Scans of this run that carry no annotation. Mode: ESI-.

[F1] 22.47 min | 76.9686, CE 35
58.970:26 59.966:6 59.984:44 76.969:999

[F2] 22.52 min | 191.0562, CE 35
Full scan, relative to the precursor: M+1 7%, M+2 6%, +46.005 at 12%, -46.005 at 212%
75.877:625 82.040:999 93.033:706 101.041:710 134.034:961 136.051:765 183.102:766

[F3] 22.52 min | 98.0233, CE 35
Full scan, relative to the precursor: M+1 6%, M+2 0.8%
66.008:10 68.024:9 68.994:17 70.028:28 71.013:9 80.013:13 95.986:7 98.023:999

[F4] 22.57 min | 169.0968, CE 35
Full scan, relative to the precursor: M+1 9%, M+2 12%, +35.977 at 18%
65.013:26 68.013:34 71.012:66 111.019:24 125.096:83 142.040:32 150.969:83 169.097:999

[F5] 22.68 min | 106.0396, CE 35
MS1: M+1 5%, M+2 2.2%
64.018:95 65.013:203 65.997:32 79.029:11 106.040:999

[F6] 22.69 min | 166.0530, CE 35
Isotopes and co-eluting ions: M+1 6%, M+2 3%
57.033:64 68.013:100 81.952:999 85.039:114 98.023:76 111.019:104 125.035:113 141.029:127 150.969:223

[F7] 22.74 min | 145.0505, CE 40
65.013:934 65.997:436 67.029:354 68.013:244 105.045:746 106.040:999 118.040:235 120.019:253 120.055:374 121.040:699

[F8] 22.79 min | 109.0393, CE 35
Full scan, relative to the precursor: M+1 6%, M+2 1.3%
65.997:52 67.017:34 67.029:102 68.013:999 70.029:42 83.012:39 83.023:74 83.049:30 84.008:57 93.044:31

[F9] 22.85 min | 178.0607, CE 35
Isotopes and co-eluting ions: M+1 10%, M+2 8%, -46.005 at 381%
56.994:846 82.039:991 83.023:631 96.008:618 109.039:848 118.039:675 122.966:611 136.050:587 140.976:999 161.045:625

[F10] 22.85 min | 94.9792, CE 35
58.970:15 76.969:999 94.979:395

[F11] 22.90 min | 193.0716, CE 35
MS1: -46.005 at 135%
109.039:125 116.927:171 117.901:124 130.991:278 154.959:677 172.151:122 176.894:999 176.928:430 176.941:171 177.893:148

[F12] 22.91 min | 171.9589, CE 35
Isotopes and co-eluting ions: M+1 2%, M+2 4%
65.995:228 89.013:41 105.044:28 106.040:50 130.040:44 131.034:29 145.040:50 145.051:65 154.946:999 154.958:173

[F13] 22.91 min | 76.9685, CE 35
59.984:66 76.969:999

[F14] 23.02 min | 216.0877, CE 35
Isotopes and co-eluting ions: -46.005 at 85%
50.637:781 52.343:737 53.903:719 60.018:852 66.446:813 70.202:841 91.174:955 125.870:999

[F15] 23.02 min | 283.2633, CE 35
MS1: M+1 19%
283.197:8 283.263:999 283.328:7

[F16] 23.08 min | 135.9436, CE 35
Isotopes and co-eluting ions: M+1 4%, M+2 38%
109.941:999 135.944:646

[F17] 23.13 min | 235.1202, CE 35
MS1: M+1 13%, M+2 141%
121.039:136 177.091:326 179.117:52 194.951:86 207.139:76 217.109:78 218.094:216 220.096:56 220.146:231 235.119:999

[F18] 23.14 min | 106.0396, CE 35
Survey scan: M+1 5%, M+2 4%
64.018:82 65.013:173 79.029:15 106.040:999

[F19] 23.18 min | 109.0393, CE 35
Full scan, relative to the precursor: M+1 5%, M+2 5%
50.844:526 62.440:516 64.758:509 64.862:608 76.022:599 81.918:674 91.173:999 104.943:699

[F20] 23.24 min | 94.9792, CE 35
58.971:13 76.969:999 94.979:425

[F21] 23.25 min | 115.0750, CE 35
58.034:34 59.012:38 59.984:96 61.028:37 71.012:205 71.049:180 87.055:48 97.028:61 99.924:75 115.075:999

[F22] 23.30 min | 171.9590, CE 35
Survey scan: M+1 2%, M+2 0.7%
65.995:736 154.946:999 154.958:916 159.892:95

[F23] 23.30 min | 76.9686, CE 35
58.970:8 76.969:999

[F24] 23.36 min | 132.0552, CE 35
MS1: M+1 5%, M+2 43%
57.077:50 65.013:118 68.994:43 80.964:110 89.037:52 91.029:59 106.039:147 107.023:85 115.919:999 116.919:77

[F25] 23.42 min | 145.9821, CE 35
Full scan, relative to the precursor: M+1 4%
81.045:467 105.044:999 119.024:543

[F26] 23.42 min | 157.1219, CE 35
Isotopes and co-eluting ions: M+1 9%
63.886:14 65.073:16 94.992:62 113.059:86 113.096:25 115.028:20 130.039:37 134.972:127 157.122:999

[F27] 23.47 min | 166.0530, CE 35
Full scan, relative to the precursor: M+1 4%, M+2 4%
68.994:9 79.956:387 80.964:31 166.053:999

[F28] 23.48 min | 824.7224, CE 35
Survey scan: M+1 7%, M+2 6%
82.028:129 188.938:172 206.949:224 295.737:142 400.866:242 506.829:443 521.753:151 556.897:166 612.796:999 718.763:253

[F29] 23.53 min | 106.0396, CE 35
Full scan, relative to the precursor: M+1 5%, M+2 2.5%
59.902:9 60.955:10 64.018:84 65.013:156 79.029:17 106.040:999

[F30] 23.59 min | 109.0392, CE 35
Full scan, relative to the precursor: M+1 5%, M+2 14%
55.548:387 68.013:999 83.049:525 84.197:515

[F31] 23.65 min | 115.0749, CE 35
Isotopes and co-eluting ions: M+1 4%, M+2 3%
56.994:47 59.012:65 59.984:88 71.012:275 71.049:220 73.039:53 99.924:152 115.075:999

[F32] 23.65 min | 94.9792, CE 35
76.969:999 94.979:546

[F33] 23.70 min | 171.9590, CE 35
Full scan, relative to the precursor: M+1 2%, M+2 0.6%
51.081:117 65.995:787 111.109:145 154.946:999 154.958:609

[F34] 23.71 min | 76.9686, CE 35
59.966:6 76.969:999

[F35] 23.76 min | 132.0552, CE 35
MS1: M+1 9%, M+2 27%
65.013:47 80.964:52 91.028:28 106.039:50 115.919:999 116.919:65

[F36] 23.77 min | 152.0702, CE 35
79.956:999 80.964:772 94.901:403 152.070:888

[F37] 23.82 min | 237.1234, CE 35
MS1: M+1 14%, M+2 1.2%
83.010:10 89.969:11 90.990:13 188.938:94 191.119:13 193.133:162 206.949:64 237.123:999

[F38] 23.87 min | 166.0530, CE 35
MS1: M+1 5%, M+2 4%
68.994:10 79.956:364 80.964:29 166.053:999

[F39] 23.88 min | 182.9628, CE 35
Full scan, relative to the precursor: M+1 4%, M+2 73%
68.994:129 84.879:123 112.960:999 112.984:226 127.020:121 156.056:157

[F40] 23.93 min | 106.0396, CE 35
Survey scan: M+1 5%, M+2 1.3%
64.018:89 65.013:148 79.029:7 106.040:999

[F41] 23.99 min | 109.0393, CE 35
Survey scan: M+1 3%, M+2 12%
57.761:413 65.259:521 67.690:526 68.883:446 71.715:503 89.531:650 91.174:999

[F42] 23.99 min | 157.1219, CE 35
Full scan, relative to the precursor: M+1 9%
56.915:14 65.013:17 90.965:14 113.060:81 113.096:38 130.040:32 131.035:19 134.972:97 157.122:999

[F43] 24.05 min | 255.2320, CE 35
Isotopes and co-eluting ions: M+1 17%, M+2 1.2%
166.053:19 255.232:999

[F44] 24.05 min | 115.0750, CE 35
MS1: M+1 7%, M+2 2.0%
56.994:46 59.984:40 71.012:201 71.049:165 73.039:37 87.055:42 89.013:43 90.903:37 99.924:163 115.075:999

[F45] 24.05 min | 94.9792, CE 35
76.969:999 94.979:522

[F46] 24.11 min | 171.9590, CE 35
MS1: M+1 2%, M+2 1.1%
65.995:999 154.946:886 154.958:302

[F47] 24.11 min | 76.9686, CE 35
59.966:9 76.969:999

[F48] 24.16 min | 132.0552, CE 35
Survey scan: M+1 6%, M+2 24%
65.013:56 68.994:32 80.964:62 91.029:69 105.142:33 106.040:110 115.919:999 116.920:67

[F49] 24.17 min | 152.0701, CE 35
60.972:330 79.956:761 80.964:858 122.035:486 152.070:999

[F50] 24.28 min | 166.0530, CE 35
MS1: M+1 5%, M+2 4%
68.994:13 79.956:388 80.964:31 166.053:999

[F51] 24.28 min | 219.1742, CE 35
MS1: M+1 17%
53.047:5 72.087:5 119.082:6 146.894:6 153.104:5 213.824:7 219.174:999

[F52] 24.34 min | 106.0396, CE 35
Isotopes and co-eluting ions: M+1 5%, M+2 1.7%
64.018:93 65.013:171 79.029:10 106.040:999

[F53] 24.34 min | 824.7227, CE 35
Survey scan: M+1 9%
118.838:89 150.807:82 188.938:110 198.039:93 364.716:91 365.790:98 403.993:92 506.831:310 612.794:999

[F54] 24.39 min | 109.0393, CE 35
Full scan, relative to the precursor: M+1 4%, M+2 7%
68.013:777 74.702:564 91.176:999 100.924:641

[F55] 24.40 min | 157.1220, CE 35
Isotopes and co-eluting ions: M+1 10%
62.044:15 73.938:14 91.028:18 98.944:16 113.059:71 113.096:21 115.029:20 130.040:38 134.972:102 157.122:999

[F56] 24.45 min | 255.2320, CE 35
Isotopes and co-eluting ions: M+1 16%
166.053:17 255.232:999

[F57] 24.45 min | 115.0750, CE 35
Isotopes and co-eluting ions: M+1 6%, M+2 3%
59.012:39 59.984:46 71.012:199 71.049:149 89.013:31 97.028:48 99.924:144 110.115:36 115.075:999

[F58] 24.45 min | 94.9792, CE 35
76.969:999 77.968:12 94.979:547

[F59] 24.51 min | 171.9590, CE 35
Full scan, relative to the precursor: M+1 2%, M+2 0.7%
62.041:173 65.995:999 66.951:156 69.931:182 117.904:176 130.040:178 154.946:838 154.958:240

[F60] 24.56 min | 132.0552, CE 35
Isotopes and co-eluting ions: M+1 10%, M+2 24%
65.013:151 80.963:68 91.029:112 92.024:54 103.854:42 106.040:190 107.024:62 115.919:999 116.920:90 126.124:44

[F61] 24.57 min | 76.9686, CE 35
59.966:7 76.969:999

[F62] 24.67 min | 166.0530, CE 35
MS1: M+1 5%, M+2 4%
68.994:13 79.956:384 80.964:31 166.053:999

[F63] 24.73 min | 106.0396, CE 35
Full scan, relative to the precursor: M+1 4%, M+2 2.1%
64.018:98 65.013:148 73.882:10 79.028:9 106.040:999

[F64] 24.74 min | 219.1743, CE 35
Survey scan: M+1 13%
50.973:5 133.010:6 219.174:999

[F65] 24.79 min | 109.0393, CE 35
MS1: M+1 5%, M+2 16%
53.415:918 60.486:842 61.987:999 65.755:948

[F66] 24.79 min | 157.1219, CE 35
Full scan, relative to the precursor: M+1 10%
59.916:13 65.013:28 88.904:18 113.059:89 113.096:27 130.040:53 134.972:71 157.122:999

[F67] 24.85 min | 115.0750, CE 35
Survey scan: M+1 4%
59.984:63 71.013:184 71.016:34 71.049:146 89.013:40 99.924:111 115.075:999

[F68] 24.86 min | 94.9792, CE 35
76.969:999 94.979:562

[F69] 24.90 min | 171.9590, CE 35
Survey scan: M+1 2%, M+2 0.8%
65.995:878 66.914:151 113.932:216 125.132:193 154.946:999 154.957:289

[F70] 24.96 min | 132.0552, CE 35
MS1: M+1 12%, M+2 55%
65.013:103 91.029:57 100.053:48 106.039:110 107.024:58 112.984:46 115.919:999 116.919:113 126.143:40

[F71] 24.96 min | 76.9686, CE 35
59.966:6 76.969:999

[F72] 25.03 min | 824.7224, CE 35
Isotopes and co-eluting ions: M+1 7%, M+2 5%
86.936:120 124.033:114 506.831:475 590.165:115 612.794:999

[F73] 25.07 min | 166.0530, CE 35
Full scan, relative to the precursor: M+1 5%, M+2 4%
68.994:14 79.956:390 80.964:28 166.053:999

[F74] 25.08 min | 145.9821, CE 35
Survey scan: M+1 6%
61.987:635 105.045:999 119.023:761 135.180:637 137.013:633

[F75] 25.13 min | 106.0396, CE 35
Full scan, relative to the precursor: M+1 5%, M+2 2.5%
64.018:78 65.013:168 106.040:999

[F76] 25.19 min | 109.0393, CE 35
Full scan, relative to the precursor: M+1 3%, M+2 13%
68.013:999 74.091:685 81.985:791 100.925:876

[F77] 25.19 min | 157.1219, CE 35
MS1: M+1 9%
57.978:13 113.059:79 113.095:26 130.039:25 134.971:58 157.122:999

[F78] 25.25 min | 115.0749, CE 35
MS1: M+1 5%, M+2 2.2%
59.984:60 67.042:31 71.012:236 71.049:168 71.052:24 92.911:33 99.924:85 107.063:37 115.075:999

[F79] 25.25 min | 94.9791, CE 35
76.969:999 77.968:12 94.979:596

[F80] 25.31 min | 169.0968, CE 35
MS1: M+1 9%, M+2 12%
62.953:16 71.012:72 108.947:15 125.096:55 140.071:20 169.097:999

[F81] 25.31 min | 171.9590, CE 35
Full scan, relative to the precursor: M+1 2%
65.995:999 149.963:200 154.946:822

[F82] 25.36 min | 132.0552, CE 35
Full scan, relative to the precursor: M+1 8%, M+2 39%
68.994:43 91.028:46 115.919:999 116.919:78

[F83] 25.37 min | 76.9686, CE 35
75.961:73 76.969:999

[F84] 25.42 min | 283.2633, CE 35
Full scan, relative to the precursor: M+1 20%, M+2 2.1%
91.175:13 283.263:999

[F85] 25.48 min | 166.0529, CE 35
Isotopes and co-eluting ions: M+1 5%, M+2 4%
68.994:12 79.956:369 80.964:30 166.053:999

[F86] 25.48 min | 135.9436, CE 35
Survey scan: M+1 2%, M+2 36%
50.051:13 50.943:16 106.039:15 109.940:999 132.974:16 135.944:739

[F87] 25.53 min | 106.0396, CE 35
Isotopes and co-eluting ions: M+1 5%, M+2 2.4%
64.014:13 64.018:102 65.013:147 70.975:8 79.029:11 85.038:8 106.040:999

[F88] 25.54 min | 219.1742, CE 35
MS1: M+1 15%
57.005:5 72.964:6 219.174:999

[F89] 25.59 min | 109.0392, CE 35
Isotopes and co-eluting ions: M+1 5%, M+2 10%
55.338:485 60.869:592 83.049:999 91.176:955 102.638:606

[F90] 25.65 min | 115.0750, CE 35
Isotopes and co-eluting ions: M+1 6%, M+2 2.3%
59.013:39 59.984:80 71.012:240 71.049:182 74.928:29 76.974:28 98.885:38 99.924:84 115.075:999

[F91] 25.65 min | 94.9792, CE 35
76.969:999 94.979:627

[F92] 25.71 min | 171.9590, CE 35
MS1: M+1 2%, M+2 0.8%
65.995:999 96.925:179 154.946:851

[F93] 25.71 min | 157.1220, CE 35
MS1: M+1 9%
80.054:15 113.059:88 113.095:26 130.039:47 134.971:73 157.122:999

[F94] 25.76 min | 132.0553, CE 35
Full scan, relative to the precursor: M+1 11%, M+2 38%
53.970:32 65.013:64 91.029:66 106.039:67 115.919:999 116.919:95

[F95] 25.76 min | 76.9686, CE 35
59.966:7 76.969:999

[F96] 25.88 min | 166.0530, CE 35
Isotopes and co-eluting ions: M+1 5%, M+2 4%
68.994:13 79.956:376 80.964:34 166.053:999

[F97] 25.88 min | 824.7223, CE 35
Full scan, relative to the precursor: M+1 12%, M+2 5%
188.938:152 216.151:127 400.865:209 506.830:613 612.795:999 632.351:148 718.760:240 801.496:152

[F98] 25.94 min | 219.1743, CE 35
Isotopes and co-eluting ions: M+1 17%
73.890:7 93.986:6 219.174:999

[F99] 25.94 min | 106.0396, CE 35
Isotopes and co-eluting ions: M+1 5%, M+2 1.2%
64.018:64 65.013:142 99.139:14 106.040:999

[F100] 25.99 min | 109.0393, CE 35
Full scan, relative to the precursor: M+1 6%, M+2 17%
65.227:749 66.240:820 91.172:999 93.109:819

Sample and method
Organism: Mus musculus
Instrument: Thermo Q Exactive Orbitrap
Method: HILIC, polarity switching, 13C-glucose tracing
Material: placenta
Genotype: Akita (diabetic dam)
Sample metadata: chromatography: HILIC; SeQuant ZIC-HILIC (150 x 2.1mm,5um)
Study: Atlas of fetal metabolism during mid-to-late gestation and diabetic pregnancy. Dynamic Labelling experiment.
